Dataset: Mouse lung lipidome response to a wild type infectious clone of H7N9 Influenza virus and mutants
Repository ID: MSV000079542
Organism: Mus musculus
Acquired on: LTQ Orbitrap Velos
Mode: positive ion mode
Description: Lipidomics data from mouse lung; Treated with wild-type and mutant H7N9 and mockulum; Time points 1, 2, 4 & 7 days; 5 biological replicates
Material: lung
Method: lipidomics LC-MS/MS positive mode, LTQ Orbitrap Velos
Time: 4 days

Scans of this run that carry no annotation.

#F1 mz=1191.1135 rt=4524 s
strong (>30%): 890.941 919.044
medium (5-30%): 889.930 917.984
weak (<5%): 863.022 892.020 1132.002 1173.497 1174.400 1175.292

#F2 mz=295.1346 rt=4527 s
strong (>30%): 207.016 237.090 277.165
medium (5-30%): 123.130 177.091 235.104 249.296 253.199 259.192 278.153

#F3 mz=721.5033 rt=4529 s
strong (>30%): 184.034 661.503 703.167 703.848 704.814
medium (5-30%): 357.219 533.618 663.562 686.042 686.888

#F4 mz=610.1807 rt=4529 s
strong (>30%): 355.068
medium (5-30%): 149.044 221.083 239.094 281.050 285.008 299.061 400.984 415.035 418.993

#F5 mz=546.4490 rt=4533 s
strong (>30%): 447.335
medium (5-30%): 446.416 528.512 529.469
weak (<5%): 288.950 448.198 485.966 488.336 501.520 511.376

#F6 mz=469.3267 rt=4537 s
strong (>30%): 329.167 451.385 452.429
medium (5-30%): 408.769 409.454 410.682 411.352 423.305 433.318 460.948

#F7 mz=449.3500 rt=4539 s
strong (>30%): 141.069 142.110 290.104 291.129 309.204 431.382
medium (5-30%): 85.108 99.070 289.061 308.188

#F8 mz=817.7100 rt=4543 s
strong (>30%): 183.975
medium (5-30%): 185.009 798.929 799.817 800.854
weak (<5%): 186.035 632.698 757.739 758.740 781.867

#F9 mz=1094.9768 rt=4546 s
strong (>30%): 821.932 1077.456 1078.223
medium (5-30%): 537.563 603.685 631.575 793.785 901.733 1034.838 1076.328

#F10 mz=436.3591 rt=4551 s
strong (>30%): 100.120 391.212
medium (5-30%): 418.345 419.307
weak (<5%): 322.853 337.359 376.313 380.138 392.148 401.239

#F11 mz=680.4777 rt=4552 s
strong (>30%): 624.421 662.571
medium (5-30%): 606.488 608.596 661.949 663.523
weak (<5%): 568.403 620.592 622.528 645.556

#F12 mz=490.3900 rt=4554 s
strong (>30%): 391.296 445.326 472.417 473.361
medium (5-30%): 402.488 427.326 432.342 454.365 455.315 471.773

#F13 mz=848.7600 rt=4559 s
strong (>30%): 549.540 575.543 577.585
medium (5-30%): 551.584 603.575 830.753 831.916
weak (<5%): 547.604 550.489 576.567

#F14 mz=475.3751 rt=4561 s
strong (>30%): 419.216 457.389
medium (5-30%): 141.124 155.149 289.131 303.146 307.133 317.150 363.260 458.365

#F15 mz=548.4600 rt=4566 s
strong (>30%): 449.384 530.487 531.475
medium (5-30%): 418.374 448.301 475.365 488.226 490.580 503.439 529.515

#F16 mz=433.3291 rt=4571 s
strong (>30%): 85.122 127.036 141.033 275.028 289.060 320.877
medium (5-30%): 148.932 293.107 307.232 322.866

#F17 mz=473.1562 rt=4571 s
strong (>30%): 195.035 237.082
medium (5-30%): 103.075 116.968 361.155 417.217
weak (<5%): 100.112 101.115 113.063 194.997

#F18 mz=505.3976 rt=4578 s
strong (>30%): 375.351 387.315 417.411 445.477 447.233 460.462 463.260 470.479 486.851 488.358

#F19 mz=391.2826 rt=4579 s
strong (>30%): 148.931 279.116
medium (5-30%): 71.061 113.063 166.948 261.092 373.327
weak (<5%): 260.312 279.923 374.220

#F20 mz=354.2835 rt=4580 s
strong (>30%): 103.097 175.091
medium (5-30%): 337.260
weak (<5%): 175.830 335.400 337.866

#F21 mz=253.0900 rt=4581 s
strong (>30%): 108.926 168.983
medium (5-30%): 100.112 116.967 126.936 132.962 195.035 211.030
weak (<5%): 150.973 235.166

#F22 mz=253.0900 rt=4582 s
strong (>30%): 211.000 235.166
medium (5-30%): 168.859 193.062 195.039 207.216 217.170
weak (<5%): 123.101 179.146 197.205

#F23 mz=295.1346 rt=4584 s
strong (>30%): 207.074 237.051 277.196
medium (5-30%): 123.010 149.149 177.126 235.074 249.222 259.186 278.218

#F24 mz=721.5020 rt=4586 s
strong (>30%): 184.011 661.544 703.731
medium (5-30%): 591.424 633.563 662.563 663.733 665.410 702.916 704.783

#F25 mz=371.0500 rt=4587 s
strong (>30%): 259.123 329.027 355.084
medium (5-30%): 129.028 146.986 194.991 241.197 295.017 352.249 353.219

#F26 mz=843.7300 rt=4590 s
strong (>30%): 183.964 825.761
medium (5-30%): 783.832 826.806
weak (<5%): 658.569 755.760 769.605 797.811 799.733 807.928

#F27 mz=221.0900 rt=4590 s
strong (>30%): 118.983 161.030 221.087
medium (5-30%): 104.968 116.968 179.040
weak (<5%): 90.952 102.952 132.999 136.994

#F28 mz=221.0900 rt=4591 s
strong (>30%): 161.094 203.149
medium (5-30%): 124.984 151.190 163.089 164.123 165.113 175.134 179.193 193.125

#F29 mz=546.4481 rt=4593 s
strong (>30%): 447.326
medium (5-30%): 528.478 529.442
weak (<5%): 289.276 425.427 440.755 448.265 510.446 511.367 527.455

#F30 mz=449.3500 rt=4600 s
strong (>30%): 141.107 142.093 289.146 290.158 291.146 309.202 431.376
medium (5-30%): 85.106 99.075 308.218

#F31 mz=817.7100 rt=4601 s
strong (>30%): 184.042 799.794
medium (5-30%): 184.989 185.993 757.780 799.083
weak (<5%): 632.740 759.765 771.832 800.788

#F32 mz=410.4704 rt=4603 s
strong (>30%): 392.324 393.355
medium (5-30%): 100.125 216.983 350.324 351.321 352.276 365.275 369.215 375.276

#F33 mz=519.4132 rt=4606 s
strong (>30%): 501.480
medium (5-30%): 387.250 420.459 443.396 459.384 461.382 473.472 483.541 500.477 502.536

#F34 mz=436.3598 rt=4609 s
strong (>30%): 100.099 391.283
medium (5-30%): 417.403 418.387 419.411
weak (<5%): 322.991 325.029 376.255 378.246 390.319

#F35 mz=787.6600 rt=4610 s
strong (>30%): 183.989 769.663
medium (5-30%): 727.685 729.643 770.543
weak (<5%): 657.590 713.679 728.716 744.601 751.834

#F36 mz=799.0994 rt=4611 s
strong (>30%): 184.072 429.063
medium (5-30%): 100.112 146.981 185.076 312.921 314.923 427.060 473.055 479.997

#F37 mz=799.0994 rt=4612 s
strong (>30%): 739.621 740.664 780.825 781.754
medium (5-30%): 184.024 525.614 605.062 657.845 711.949 738.881

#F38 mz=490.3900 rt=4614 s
strong (>30%): 391.216 445.283 472.445 473.338
medium (5-30%): 430.297 432.333 433.417 454.394 455.343 471.763

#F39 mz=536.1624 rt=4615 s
strong (>30%): 149.044 281.050 299.061 415.035
medium (5-30%): 100.112 167.055 221.083 341.017 344.975 359.028

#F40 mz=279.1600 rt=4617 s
strong (>30%): 205.002 261.209
medium (5-30%): 149.086 167.024 219.187 221.171 223.186 237.216 243.248 262.182

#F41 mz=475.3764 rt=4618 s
strong (>30%): 419.209 457.369
medium (5-30%): 141.102 238.074 289.094 303.099 307.171 317.222 335.230 363.224

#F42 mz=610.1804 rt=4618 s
strong (>30%): 149.044 221.083 281.050 285.008 299.060 355.068
medium (5-30%): 239.094 266.998 400.983 418.994

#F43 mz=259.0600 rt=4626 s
strong (>30%): 217.128 241.159 242.156
medium (5-30%): 157.025 175.146 189.152 198.226 199.131 201.132 213.156

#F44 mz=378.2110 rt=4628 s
strong (>30%): 360.294 361.308
medium (5-30%): 97.051 111.047 123.109 315.238 318.286 320.359 333.357 343.236

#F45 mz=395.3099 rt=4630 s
strong (>30%): 377.366
medium (5-30%): 109.109 123.150 151.118 165.207 191.091 335.285 337.262 349.318 378.419

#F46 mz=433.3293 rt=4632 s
strong (>30%): 85.077 127.061 141.056 275.051 289.070 293.132 320.917
medium (5-30%): 148.964 307.157 322.893

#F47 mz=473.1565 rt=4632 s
strong (>30%): 195.035 237.082
medium (5-30%): 103.075 116.968 361.157 417.217
weak (<5%): 100.111 123.079 267.120 383.107

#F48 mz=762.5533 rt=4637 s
strong (>30%): 183.987 663.486
medium (5-30%): 607.459 744.861
weak (<5%): 185.052 577.642 621.694 664.214 744.151 745.760

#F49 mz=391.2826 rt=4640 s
strong (>30%): 113.053 148.949 279.119
medium (5-30%): 166.937 261.078 373.307
weak (<5%): 233.041 278.299 279.767 289.162

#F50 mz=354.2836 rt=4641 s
strong (>30%): 103.075 175.070
medium (5-30%): 337.269
weak (<5%): 119.057

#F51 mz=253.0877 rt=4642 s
strong (>30%): 108.926 168.983
medium (5-30%): 100.112 116.968 126.937 132.962 150.973 195.035 211.030
weak (<5%): 109.101

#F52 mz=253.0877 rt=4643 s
strong (>30%): 211.007 235.157
medium (5-30%): 59.069 168.995 193.063 195.084 207.205 217.152
weak (<5%): 177.058 197.173

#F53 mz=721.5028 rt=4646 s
strong (>30%): 184.087 661.563 703.729
medium (5-30%): 578.501 591.425 663.622 664.637 685.656 702.727 704.697

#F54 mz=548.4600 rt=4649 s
strong (>30%): 449.423 530.492 531.500
medium (5-30%): 418.387 448.414 475.521 488.474 512.513 513.439 529.648

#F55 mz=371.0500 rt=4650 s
strong (>30%): 259.165 329.020 355.081
medium (5-30%): 128.996 147.033 195.028 241.035 311.078 352.275 353.181

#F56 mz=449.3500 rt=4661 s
strong (>30%): 141.098 142.088 289.079 290.153 291.154 309.183 431.384
medium (5-30%): 85.067 99.086 308.209

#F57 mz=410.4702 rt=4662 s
strong (>30%): 392.272 393.358
medium (5-30%): 216.969 311.287 336.286 350.380 352.214 365.289 374.323 375.261

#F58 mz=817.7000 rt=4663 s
strong (>30%): 184.023 799.797
medium (5-30%): 185.033 186.090 798.852 800.737
weak (<5%): 632.871 757.635 758.868 781.817

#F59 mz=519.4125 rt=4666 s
strong (>30%): 501.500
medium (5-30%): 420.451 443.497 445.378 459.434 461.444 475.425 477.381 500.721 502.388

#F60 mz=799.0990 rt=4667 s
strong (>30%): 184.072 429.063
medium (5-30%): 100.112 146.981 185.076 314.922 341.288 427.060 428.065 790.004

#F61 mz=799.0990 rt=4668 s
strong (>30%): 739.784 740.714 780.856 781.736
medium (5-30%): 184.106 429.119 605.205 657.736 739.107 753.599

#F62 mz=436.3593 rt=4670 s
strong (>30%): 100.089 391.346
medium (5-30%): 324.933 417.505 418.357 419.310
weak (<5%): 337.249 376.331 378.353 400.112

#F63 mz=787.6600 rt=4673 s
strong (>30%): 184.026 769.712
medium (5-30%): 729.738 770.647
weak (<5%): 657.670 673.697 727.746 728.605 741.875 751.805

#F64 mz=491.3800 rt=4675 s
strong (>30%): 473.342 491.382
medium (5-30%): 392.354 403.290 431.337 433.204 445.289 446.444 455.333 474.308

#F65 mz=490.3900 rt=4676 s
strong (>30%): 391.268 445.477 472.439 473.357
medium (5-30%): 402.198 430.367 432.305 448.439 455.439 471.682

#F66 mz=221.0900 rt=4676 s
strong (>30%): 118.983 161.030 221.087
medium (5-30%): 179.041
weak (<5%): 102.952 104.968 116.968 132.999 136.994 160.926

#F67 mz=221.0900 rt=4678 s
strong (>30%): 161.083 203.150
medium (5-30%): 109.146 163.174 164.174 165.171 177.217 179.158 193.188 204.049

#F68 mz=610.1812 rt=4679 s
strong (>30%): 149.044 221.083 285.008 299.060 355.068
medium (5-30%): 239.094 281.050 283.262 344.975 400.983

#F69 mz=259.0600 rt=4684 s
strong (>30%): 217.107 241.116 242.163
medium (5-30%): 131.080 175.066 185.053 187.138 199.219 201.126 213.270

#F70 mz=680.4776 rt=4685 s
strong (>30%): 662.464
medium (5-30%): 606.476 608.515 620.420 622.588 623.589 624.512 663.488
weak (<5%): 568.451 604.497

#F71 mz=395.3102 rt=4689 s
strong (>30%): 377.334
medium (5-30%): 123.155 151.165 191.215 235.263 335.294 337.293 351.303 359.409 378.165

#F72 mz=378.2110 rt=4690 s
strong (>30%): 360.355 361.263
medium (5-30%): 100.120 113.064 123.106 318.278 319.189 320.173 333.204 343.236

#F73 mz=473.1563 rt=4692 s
strong (>30%): 195.035 237.082
medium (5-30%): 103.075 116.967 361.156 417.217
weak (<5%): 100.112 104.079 167.153 267.120

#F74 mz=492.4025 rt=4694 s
strong (>30%): 448.381
medium (5-30%): 447.524 475.430
weak (<5%): 433.375 435.440 457.462 476.560

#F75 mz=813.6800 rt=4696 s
strong (>30%): 183.996 795.779
medium (5-30%): 628.599
weak (<5%): 627.672 752.946 753.788 754.698 755.610 795.098 796.708

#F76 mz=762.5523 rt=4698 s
strong (>30%): 184.007 663.467
medium (5-30%): 607.500
weak (<5%): 185.092 577.646 621.617 664.334 744.042 744.784 745.639

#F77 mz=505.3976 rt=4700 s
strong (>30%): 487.497 488.399
medium (5-30%): 393.356 445.387 447.191 448.285 459.496 460.355 486.478 497.114

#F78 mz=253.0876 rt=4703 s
strong (>30%): 210.989 235.164
medium (5-30%): 168.970 192.982 195.006 207.152 217.126
weak (<5%): 151.087 179.160 197.135

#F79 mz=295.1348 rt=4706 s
strong (>30%): 206.995 237.067 277.193
medium (5-30%): 123.147 149.043 235.070 249.216 253.185 259.229 278.165

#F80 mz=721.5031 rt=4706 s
strong (>30%): 184.072
medium (5-30%): 100.112 185.076
weak (<5%): 123.158 164.102 178.883 291.917 476.321 614.893 715.419

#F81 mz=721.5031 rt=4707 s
strong (>30%): 183.968 661.365 663.475 702.784 703.606 704.722
medium (5-30%): 575.455 591.465 623.625 647.414

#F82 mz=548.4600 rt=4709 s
strong (>30%): 449.358 530.392 531.412
medium (5-30%): 305.152 306.195 418.377 448.400 474.692 475.509 488.218

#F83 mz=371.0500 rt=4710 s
strong (>30%): 259.098 328.952 355.008
medium (5-30%): 128.936 146.979 194.957 241.109 311.045 352.287 353.165

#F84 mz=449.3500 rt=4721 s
strong (>30%): 141.080 142.065 289.142 290.144 291.116 309.171 431.357
medium (5-30%): 85.103 308.169 389.261

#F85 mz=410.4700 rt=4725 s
strong (>30%): 217.104 392.331 393.298
medium (5-30%): 350.343 351.173 352.197 353.140 365.348 369.102 374.256

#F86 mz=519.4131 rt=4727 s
strong (>30%): 501.521
medium (5-30%): 419.472 420.362 445.491 459.482 461.376 483.444 484.462 500.610 502.482

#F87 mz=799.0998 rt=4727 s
strong (>30%): 184.072 429.062
medium (5-30%): 100.112 109.100 146.981 314.920 427.060 443.045 739.564 781.705

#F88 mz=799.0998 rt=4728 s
strong (>30%): 739.694 740.649 780.830 781.774
medium (5-30%): 184.134 525.494 657.647 711.029 738.984 755.742

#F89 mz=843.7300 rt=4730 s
strong (>30%): 184.033 825.801
medium (5-30%): 755.724 783.681
weak (<5%): 393.024 587.825 758.816 784.545 785.831 826.877

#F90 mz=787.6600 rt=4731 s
strong (>30%): 183.987 769.782
medium (5-30%): 727.628 768.890 770.770
weak (<5%): 646.850 657.627 699.510 728.683 729.604

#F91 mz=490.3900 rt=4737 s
strong (>30%): 391.186 445.343 472.378 473.368
medium (5-30%): 430.358 432.222 450.002 455.253 471.495 481.520

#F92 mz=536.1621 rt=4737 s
strong (>30%): 149.044 281.050 299.060 415.035
medium (5-30%): 167.055 221.083 223.062 341.017 344.975 359.027

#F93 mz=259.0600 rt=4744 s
strong (>30%): 241.181
medium (5-30%): 185.023 199.125 201.089 215.159 217.059 227.234 231.127 240.292 242.151

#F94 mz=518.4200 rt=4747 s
strong (>30%): 419.309 473.352 499.818 500.499 501.432
medium (5-30%): 455.294 458.428 459.548 460.374 482.444

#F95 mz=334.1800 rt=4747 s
strong (>30%): 97.064 99.044 113.060 115.075 123.080 131.070 134.898 274.178 316.190 316.225

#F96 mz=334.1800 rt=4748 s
strong (>30%): 100.986 113.069 149.071 316.245 317.173
medium (5-30%): 111.041 115.059 171.003 274.264 299.214

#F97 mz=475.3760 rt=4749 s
strong (>30%): 419.322 457.397
medium (5-30%): 141.061 169.052 289.022 303.176 317.188 363.263 458.284 475.382

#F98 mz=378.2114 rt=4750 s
strong (>30%): 318.289 360.306 361.263
medium (5-30%): 97.083 123.032 319.277 333.370 342.138 343.266 359.314

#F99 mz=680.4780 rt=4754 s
strong (>30%): 662.475
medium (5-30%): 487.255 608.494 617.697 620.475 622.676 624.361 627.018 645.688 663.494

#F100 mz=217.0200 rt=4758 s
strong (>30%): 155.093 157.147 157.929 173.063 175.997 199.140
medium (5-30%): 129.986 147.124 161.150 200.155
